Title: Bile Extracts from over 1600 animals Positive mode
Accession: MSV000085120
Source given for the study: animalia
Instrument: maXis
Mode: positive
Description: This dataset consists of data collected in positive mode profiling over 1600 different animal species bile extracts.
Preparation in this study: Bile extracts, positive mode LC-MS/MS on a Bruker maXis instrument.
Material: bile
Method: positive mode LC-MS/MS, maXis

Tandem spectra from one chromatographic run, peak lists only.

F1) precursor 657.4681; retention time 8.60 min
191.094 76
200.954 64
209.112 117
233.145 66
249.138 59
259.170 64
261.145 826
262.147 128
263.160 64
265.087 72
265.139 999
266.147 164
301.174 485
302.175 92
329.204 127
331.177 67
331.221 74
332.219 110
347.220 100
349.236 87
489.361 88
657.470 282

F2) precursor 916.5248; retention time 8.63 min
146.982 999
415.168 101
431.230 83
465.240 142
471.225 80
575.505 93
576.492 87
577.519 98
597.481 337
598.494 176
599.490 157
721.424 161
721.476 382
722.480 173
723.497 195
724.473 127
724.520 81
780.427 114
780.560 744
781.543 287
782.571 404
783.574 233

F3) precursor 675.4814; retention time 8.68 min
195.100 78
200.948 137
209.116 108
221.118 73
233.153 70
235.132 101
261.146 999
262.149 151
263.124 87
275.164 99
281.137 391
289.203 51
291.154 63
301.182 49
309.162 119
331.220 179
332.229 115
349.231 202
350.236 52
489.354 104
501.347 89
573.373 79

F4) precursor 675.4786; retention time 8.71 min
175.111 50
181.084 47
200.953 103
233.149 58
235.124 70
261.144 999
262.145 173
263.122 93
264.127 58
265.144 62
275.167 85
281.132 446
282.135 62
289.211 50
309.171 69
331.224 165
332.229 87
349.236 264
350.234 54
489.353 105
501.339 78
573.370 74

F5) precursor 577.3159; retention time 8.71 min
207.065 23
235.911 17
236.921 17
275.199 17
448.256 18
462.231 30
463.268 24
464.302 30
489.264 17
506.227 22
507.266 33
535.136 30
535.268 999
536.268 302
537.208 18
537.268 52
538.272 19
575.426 33
577.317 742

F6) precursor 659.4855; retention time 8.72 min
175.107 107
193.123 55
209.113 144
233.155 113
235.127 68
236.136 52
261.146 999
262.148 165
265.139 468
275.162 192
289.171 66
289.222 81
293.173 121
331.220 233
332.236 92
349.228 131
351.248 68
365.225 42
366.228 56
489.354 78
657.458 96
659.484 320

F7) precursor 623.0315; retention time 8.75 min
168.003 57
216.923 65
247.931 67
269.938 75
287.947 79
292.926 74
321.274 85
331.949 139
351.957 136
393.973 189
395.967 54
413.969 187
415.972 167
455.988 156
475.998 283
477.936 72
477.984 347
494.006 60
540.002 973
541.008 121
558.016 247
623.032 999

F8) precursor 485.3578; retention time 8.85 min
216.914 21
226.957 27
306.817 21
371.078 26
442.322 27
470.272 24
482.362 20
485.357 999

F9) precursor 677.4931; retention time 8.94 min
158.964 75
184.066 66
191.107 74
200.953 915
205.127 66
218.922 76
221.116 999
222.111 93
226.950 74
235.131 519
236.136 72
249.144 88
261.140 90
263.127 202
281.080 76
281.132 433
282.134 136
333.233 168
336.926 122
349.229 173
350.227 71
404.902 90

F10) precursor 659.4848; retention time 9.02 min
191.093 95
209.113 429
216.915 125
219.136 76
221.113 501
222.124 100
226.949 80
235.122 114
249.142 120
252.865 79
261.145 801
263.127 139
265.141 999
275.160 85
293.172 144
320.854 101
333.238 231
349.224 240
351.258 91
545.377 77
657.481 114
657.518 83

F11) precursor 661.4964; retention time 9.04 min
105.059 49
181.083 49
193.124 51
209.113 251
218.928 60
221.110 420
233.149 55
235.131 127
252.870 78
261.144 380
262.141 78
265.139 999
266.122 66
266.170 51
293.170 50
320.846 54
333.233 152
349.228 105
351.261 48
367.228 52
659.490 54
661.500 121

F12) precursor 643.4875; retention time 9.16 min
158.967 96
175.964 46
195.092 55
200.945 162
209.122 49
216.925 93
221.106 60
224.975 50
226.947 46
232.910 62
281.100 69
310.824 47
316.160 46
336.936 46
347.193 58
349.224 64
374.232 50
510.274 92
641.480 131
643.491 999

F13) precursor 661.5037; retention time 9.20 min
209.114 759
210.120 120
221.115 999
222.120 115
223.118 94
235.129 489
236.134 95
237.148 183
249.147 124
261.148 148
263.071 68
263.125 658
263.160 70
264.125 120
265.142 155
320.857 74
333.235 286
335.258 133
347.216 77
349.234 234
659.510 145
661.510 82

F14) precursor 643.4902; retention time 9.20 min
158.963 27
209.115 25
221.121 23
226.948 56
235.129 26
249.139 38
250.154 25
252.880 31
281.129 65
284.203 36
331.227 66
332.218 29
333.229 29
347.217 35
349.231 73
350.237 38
361.239 44
363.255 33
510.283 60
641.413 27
641.470 84
643.489 999

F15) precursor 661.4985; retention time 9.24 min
189.122 81
209.112 572
221.113 999
235.129 644
236.131 160
237.119 150
237.146 189
238.154 89
244.845 76
249.141 94
261.116 76
261.148 77
263.124 446
265.130 92
333.232 199
334.249 87
335.252 165
349.237 315
475.350 76
658.496 86
659.478 165
659.515 137

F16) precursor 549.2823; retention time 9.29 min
216.887 44
216.913 68
226.941 43
238.103 44
349.288 36
449.220 42
462.253 41
494.302 69
502.323 40
506.260 51
511.340 39
521.276 63
522.289 66
546.430 37
549.281 999

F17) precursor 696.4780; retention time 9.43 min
158.962 118
190.923 32
200.953 56
216.918 138
217.917 30
218.920 73
226.949 201
280.022 31
286.055 41
298.031 30
319.240 31
335.260 31
494.282 46
495.252 36
560.298 43
560.496 999
560.614 30
561.395 40
561.501 481
562.426 34
562.496 72
693.403 36

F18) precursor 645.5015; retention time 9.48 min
158.960 493
164.918 514
174.950 395
191.132 370
209.098 353
209.120 387
216.919 761
218.895 438
218.922 378
226.956 786
242.784 366
264.252 952
264.276 676
265.249 472
333.231 327
349.228 714
361.238 510
363.245 349
510.264 859
511.301 999
643.383 416
643.493 663

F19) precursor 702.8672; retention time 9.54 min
135.007 34
158.963 278
184.036 54
184.074 509
185.072 71
216.890 38
216.925 66
226.952 999
227.948 40
244.981 53
294.932 75
362.922 150
364.905 36
371.167 34
410.843 36
430.896 34
496.248 35
510.228 42
510.269 34
568.985 38
633.529 34

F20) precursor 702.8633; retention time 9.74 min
132.996 26
158.964 400
184.041 45
184.072 332
185.082 60
200.931 26
200.951 38
216.922 31
226.952 999
227.951 32
228.955 28
261.119 24
294.934 81
362.921 76
430.799 24

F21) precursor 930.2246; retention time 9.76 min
134.997 22
146.982 46
158.962 24
200.954 61
216.920 76
226.953 224
270.975 23
270.990 26
294.944 20
336.919 27
352.907 23
373.097 39
420.849 30
421.220 24
430.089 26
431.084 20
494.279 20
542.493 40
553.421 21
558.875 20
780.528 27
930.227 999

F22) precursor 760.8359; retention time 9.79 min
158.964 42
176.063 13
184.072 999
185.076 39
186.077 26
200.950 18
216.884 14
216.922 125
218.887 17
218.915 26
226.905 18
226.950 278
284.903 19
294.921 17
352.898 38
354.873 23
362.923 30
420.881 46
422.879 23
495.276 14
510.297 14
758.574 19

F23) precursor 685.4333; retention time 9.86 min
685.433 999

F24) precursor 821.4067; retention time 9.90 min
146.982 132
158.172 74
158.940 106
158.963 340
184.074 243
185.090 69
200.955 100
216.920 266
218.918 112
226.949 506
352.886 90
410.859 100
641.448 71
641.506 193
685.309 103
685.436 999
686.437 438
687.446 82
765.373 65
765.441 115
765.532 96
766.488 96

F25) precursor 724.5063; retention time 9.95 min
216.921 13
226.952 25
542.486 11
588.417 14
588.533 128
589.536 49
590.528 13
685.436 999
686.270 13
686.440 368
687.449 59
703.448 15

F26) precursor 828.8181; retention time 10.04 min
135.001 97
146.978 168
158.964 143
184.073 221
200.953 125
216.926 549
218.897 131
218.921 133
226.951 999
294.940 114
336.900 84
352.885 204
354.889 123
362.924 120
420.868 289
422.881 78
430.926 106
488.850 76
556.874 81
642.496 116
649.534 91
825.239 124

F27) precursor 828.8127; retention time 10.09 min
146.953 69
146.982 250
158.964 297
184.070 159
200.957 195
216.922 495
218.914 98
226.949 999
283.028 80
294.938 179
352.896 199
354.889 102
362.924 127
420.885 231
422.867 125
430.855 128
430.926 102
556.873 62
642.516 109
649.528 67
766.496 154
825.580 66

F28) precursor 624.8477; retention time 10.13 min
158.962 358
200.959 66
204.968 52
216.923 348
218.917 122
226.952 528
247.936 62
294.941 58
351.955 74
353.948 75
393.932 51
455.985 52
475.987 65
477.977 65
510.263 80
539.976 161
540.017 161
541.015 58
621.916 85
622.029 999
623.005 139
623.035 251

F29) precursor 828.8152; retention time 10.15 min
146.984 79
158.967 175
184.072 130
185.084 71
200.951 87
216.921 532
218.920 136
226.949 999
270.972 64
284.905 58
295.946 59
336.927 66
352.889 177
362.891 54
362.921 136
420.882 138
422.878 64
641.509 58
642.489 87
642.535 66
649.527 77
767.510 60

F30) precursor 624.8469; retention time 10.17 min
158.961 350
200.950 157
216.923 473
217.927 56
218.919 185
226.897 63
226.951 522
227.949 56
294.940 56
331.952 60
352.949 56
393.982 58
421.208 56
476.004 69
477.991 99
510.282 136
540.001 234
541.007 65
557.996 67
621.927 102
622.024 999
623.034 251

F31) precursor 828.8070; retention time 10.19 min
146.978 157
158.968 171
184.075 135
200.951 94
216.920 394
217.926 70
218.918 175
226.951 999
227.959 63
264.275 71
270.977 80
294.931 119
336.941 63
352.896 266
354.891 61
362.917 123
420.878 119
422.880 72
488.856 62
556.839 62
649.477 65
765.473 70

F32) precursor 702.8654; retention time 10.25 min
158.965 273
184.076 108
200.950 21
211.003 15
216.930 24
226.880 20
226.950 999
227.951 54
248.908 15
291.865 17
294.937 87
339.225 16
362.820 15
362.924 80
364.930 21
430.880 17
494.289 15
495.277 27
565.013 14

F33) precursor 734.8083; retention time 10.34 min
135.004 46
158.968 258
184.078 75
191.005 47
200.955 241
216.925 140
218.918 54
226.950 999
260.942 57
270.011 45
270.981 150
294.868 47
325.202 49
326.897 57
336.921 63
549.755 46
673.489 54
691.492 54
692.522 48

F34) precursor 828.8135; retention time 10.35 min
146.984 122
149.011 76
158.963 95
184.072 119
200.959 91
216.920 548
218.912 72
218.933 64
226.950 999
270.978 107
294.939 109
336.917 78
352.894 264
353.914 69
354.891 118
362.922 218
420.883 237
422.865 82
488.858 67
642.508 98
643.512 72
766.521 84

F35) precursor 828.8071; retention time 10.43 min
146.980 121
158.962 306
184.072 142
216.923 700
218.909 151
226.952 999
244.976 72
284.906 70
294.942 149
352.896 211
354.895 116
362.925 269
404.895 75
420.816 81
420.880 249
422.887 125
488.830 80
498.877 69
498.914 74
624.834 81
647.509 84
649.543 67

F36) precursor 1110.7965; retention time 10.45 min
158.966 181
200.946 101
216.920 78
226.905 86
226.948 999
227.954 64
270.973 65
284.921 63
294.931 110
362.925 427
404.901 63
430.909 632
431.937 84
447.926 74
498.898 250
540.868 61
566.867 98
566.902 97
634.846 93
634.893 127
702.836 102
782.557 75

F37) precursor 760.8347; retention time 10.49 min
134.023 26
135.003 28
158.964 175
162.052 28
184.074 999
185.083 78
200.949 78
216.858 27
216.926 271
217.937 34
218.919 42
226.952 677
270.980 44
284.919 43
294.935 46
336.940 26
352.894 98
354.901 40
362.933 44
418.818 26
420.885 63
430.922 28

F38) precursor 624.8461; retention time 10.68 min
135.004 34
158.961 347
176.059 47
200.950 102
216.920 331
218.915 62
226.952 612
227.944 57
286.987 42
304.078 36
352.906 34
354.963 35
411.989 35
413.983 39
455.980 37
477.958 44
511.268 38
540.005 210
557.962 36
621.925 112
622.034 999
623.029 201

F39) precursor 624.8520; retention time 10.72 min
158.966 175
200.953 58
216.920 278
217.929 38
218.916 138
226.949 479
294.932 41
352.895 40
393.939 41
394.964 36
413.970 64
415.983 41
455.984 46
457.996 42
476.001 66
477.977 60
510.262 58
540.009 141
558.028 88
621.865 62
622.024 999
623.028 153

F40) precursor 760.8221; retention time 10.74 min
158.935 29
158.967 83
164.002 37
177.059 28
184.072 999
185.078 81
200.956 49
216.922 455
218.921 116
226.949 596
227.954 29
228.948 29
270.975 28
294.942 85
329.246 30
336.917 49
352.890 30
354.892 49
362.914 37
420.868 59
422.863 30
488.841 41

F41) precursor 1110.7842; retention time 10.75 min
158.963 376
226.950 999
227.963 74
294.923 110
362.919 523
363.925 90
404.935 77
420.878 116
430.913 475
432.922 82
494.297 60
498.907 289
566.892 274
613.931 61
616.556 66
634.793 72
634.869 148
702.845 67
770.830 92
780.558 68
782.569 61
808.579 69

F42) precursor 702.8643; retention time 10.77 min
158.964 219
176.066 11
184.023 18
184.074 48
200.948 13
216.896 11
216.926 18
218.921 18
226.872 18
226.952 999
227.924 13
227.952 18
228.956 31
232.995 15
294.903 19
294.937 64
341.028 12
362.927 106
422.304 14
430.913 30
498.897 12

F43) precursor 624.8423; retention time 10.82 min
121.104 47
158.966 228
162.046 40
200.956 87
216.924 316
226.949 455
270.978 42
274.923 94
276.056 38
294.926 44
393.947 47
415.956 43
421.225 43
455.947 56
477.974 66
510.264 44
539.998 133
540.998 48
557.998 62
621.916 60
622.028 999
623.043 239

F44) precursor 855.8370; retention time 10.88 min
158.962 153
176.063 89
200.946 76
226.950 999
243.942 180
268.928 67
270.970 102
294.936 77
310.876 54
312.040 110
336.880 93
362.885 60
362.931 204
379.909 75
420.890 71
447.857 56
447.908 206
494.228 68
494.303 59
515.895 67
788.524 59
804.830 55

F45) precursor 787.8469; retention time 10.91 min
158.974 59
176.063 134
184.011 63
184.073 999
185.072 98
200.957 153
214.085 130
218.920 87
226.951 874
227.958 70
242.926 59
243.940 252
294.929 64
312.040 59
315.007 86
336.907 64
362.936 107
379.915 71
404.914 66
430.922 157
439.223 59
495.281 87

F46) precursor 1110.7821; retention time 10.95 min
158.965 334
200.948 66
224.131 63
226.903 97
226.951 999
227.956 194
228.965 71
294.941 64
362.926 589
430.841 97
430.914 897
498.857 87
498.911 232
566.901 274
583.897 62
584.867 76
634.876 119
635.855 95
702.876 150
770.859 98
838.711 67
838.799 61

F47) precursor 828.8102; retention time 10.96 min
158.965 151
200.955 151
216.922 401
218.918 222
226.950 999
243.938 65
270.984 109
284.988 103
294.938 161
352.868 77
352.909 197
354.891 159
362.914 249
419.981 68
420.850 65
420.891 177
430.912 113
437.178 76
642.513 92
649.497 116
766.494 84
826.577 65

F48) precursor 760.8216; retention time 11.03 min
125.006 39
135.008 41
147.002 35
158.964 151
162.051 31
174.027 32
184.014 35
184.073 999
185.077 56
200.951 83
204.055 32
216.924 203
218.925 102
226.950 466
227.959 40
270.938 31
270.973 80
284.901 33
352.907 36
353.915 39
362.925 71
758.586 45

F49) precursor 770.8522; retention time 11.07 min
158.965 217
200.928 11
226.949 999
227.955 35
228.961 13
278.987 10
292.966 12
294.934 60
362.845 10
362.923 216
430.911 83
431.919 37
498.901 14
517.861 15
632.588 14

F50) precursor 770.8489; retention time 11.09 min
138.879 11
158.919 22
158.963 167
163.049 10
164.002 13
200.954 30
216.907 11
226.949 999
227.950 41
228.946 11
278.988 12
294.939 94
313.108 11
362.863 24
362.923 142
363.936 10
430.908 55
498.832 13
498.900 14
510.255 10
566.879 11
767.502 13

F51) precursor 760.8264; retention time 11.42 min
125.005 39
130.963 32
135.006 29
156.120 30
158.966 97
176.061 30
184.048 144
184.073 999
185.078 41
200.954 105
216.922 85
218.921 43
226.954 407
270.969 67
294.911 31
312.030 38
336.931 34
352.905 75
362.935 65
405.975 31
758.548 31

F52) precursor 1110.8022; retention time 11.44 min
158.966 321
226.953 999
270.976 97
286.960 57
294.943 137
362.924 558
363.941 86
430.911 637
431.921 84
498.746 64
498.827 68
498.908 386
566.895 336
634.831 85
634.881 220
702.866 175
762.945 63
770.806 73
770.865 160
838.862 61
906.848 82
908.790 86

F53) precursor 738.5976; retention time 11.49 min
158.965 141
162.978 49
226.953 697
227.958 57
243.951 45
244.987 65
270.976 57
272.987 48
362.899 51
362.927 101
421.224 48
670.519 138
670.613 999
671.514 68
671.605 536
672.521 42
672.613 172

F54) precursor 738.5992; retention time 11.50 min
158.965 89
163.062 56
200.948 65
216.882 42
221.097 44
226.950 648
243.944 44
294.927 56
312.035 76
317.248 46
362.930 135
430.912 73
670.449 80
670.610 999
671.439 93
671.606 616
672.569 186
672.621 119
691.300 42

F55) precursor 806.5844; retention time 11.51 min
146.981 275
158.943 59
158.967 68
184.073 251
226.954 690
227.960 53
285.020 49
362.916 60
566.890 61
601.523 70
603.536 58
625.521 68
670.609 999
671.461 49
671.527 105
671.609 413
672.620 111
673.647 49
747.511 62
748.504 56
749.519 52
806.574 81

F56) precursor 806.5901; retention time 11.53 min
146.984 309
158.933 52
158.960 180
184.077 180
185.065 63
226.952 641
362.925 98
430.905 64
601.502 52
623.471 71
623.501 91
624.507 91
625.430 68
626.557 61
670.461 122
670.527 201
670.612 999
671.473 75
671.559 221
671.622 388
672.585 117
702.873 65

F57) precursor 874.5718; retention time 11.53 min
158.964 834
200.965 51
226.949 999
227.946 62
228.944 62
243.936 99
270.927 51
294.942 65
362.924 112
367.941 62
430.911 114
460.849 62
623.269 53
670.576 69
670.625 151
747.451 65
749.435 55
806.558 53
807.588 62

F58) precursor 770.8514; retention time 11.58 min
158.964 157
162.051 11
184.066 13
226.950 999
227.953 35
228.961 11
294.936 71
298.033 12
362.921 128
430.909 77
644.575 11

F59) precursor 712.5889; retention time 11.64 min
168.967 67
200.952 62
226.950 143
237.003 57
288.034 46
371.143 52
509.023 57
510.287 165
511.257 55
511.288 54
515.957 46
644.325 61
644.591 999
645.583 515
646.259 79
646.579 48

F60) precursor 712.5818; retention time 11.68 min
135.003 55
158.963 89
173.011 60
200.950 81
226.920 58
226.947 330
388.941 62
425.149 56
510.215 62
510.256 136
510.291 146
512.274 60
644.512 159
644.595 999
644.687 56
645.519 78
645.599 334
646.245 62
646.272 71
646.582 100

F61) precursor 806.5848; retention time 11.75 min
146.983 230
158.969 187
172.977 56
176.062 56
184.069 349
200.948 76
226.885 72
226.951 999
227.952 93
260.949 57
294.926 59
313.046 58
329.089 54
362.925 171
383.009 53
430.910 266
466.258 58
623.495 146
625.467 74
670.615 388
671.562 74
671.622 188

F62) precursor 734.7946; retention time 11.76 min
119.982 53
149.058 51
158.968 278
176.069 48
200.949 162
216.927 74
226.951 999
270.984 47
294.942 102
362.900 136
362.929 126
430.919 70
670.612 256

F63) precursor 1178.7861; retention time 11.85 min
158.961 96
226.922 138
226.950 999
270.967 69
294.943 109
362.926 445
430.836 63
430.912 655
498.814 75
498.893 373
499.901 60
566.886 303
634.828 119
634.877 302
635.881 77
702.864 197
770.849 96
770.890 101
808.568 84
838.815 67
838.854 116
906.827 68
